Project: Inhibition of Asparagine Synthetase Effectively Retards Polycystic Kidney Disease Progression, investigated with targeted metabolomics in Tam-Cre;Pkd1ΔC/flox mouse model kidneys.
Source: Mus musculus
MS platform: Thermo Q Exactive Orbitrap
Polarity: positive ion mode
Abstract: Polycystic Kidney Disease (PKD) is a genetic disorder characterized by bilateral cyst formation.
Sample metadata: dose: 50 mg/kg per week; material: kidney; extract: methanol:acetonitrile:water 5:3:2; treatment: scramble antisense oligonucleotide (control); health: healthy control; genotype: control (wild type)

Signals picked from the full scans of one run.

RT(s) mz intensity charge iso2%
41 298.097 6.3e5 - -
41 262.128 6.1e5 - -
41 392.871 6.0e5 3 -
41 362.703 5.6e5 - -
41 168.065 5.5e5 - -
41 174.112 5.2e5 - -
41 174.149 5.2e5 - -
41 314.123 5.1e5 - -
41 176.128 5.1e5 - -
41 170.081 4.9e5 - -
41 260.160 4.7e5 - -
41 254.102 4.7e5 - -
41 259.165 4.6e5 - -
41 233.113 4.5e5 - -
41 487.921 4.4e5 - -
41 361.172 4.3e5 - -
41 245.113 4.2e5 - -
41 330.118 4.2e5 - -
41 345.093 4.0e5 - -
41 173.092 4.0e5 - -
41 351.158 3.8e5 - -
41 283.140 3.7e5 - -
41 728.372 3.7e5 - -
41 343.161 3.6e5 - -
41 219.097 3.4e5 - -
41 228.098 3.3e5 - -
41 184.097 3.2e5 - -
41 280.139 3.1e5 - -
41 375.224 3.0e5 - -
41 269.149 3.0e5 - -
41 295.165 2.8e5 - -
41 248.113 2.8e5 - -
41 136.062 2.6e5 - -
41 277.103 2.6e5 - -
41 358.113 2.4e5 - -
41 250.074 2.3e5 - -
41 248.095 2.3e5 - -
41 180.102 2.2e5 - -
41 238.038 2.1e5 - -
41 224.059 2.1e5 - -
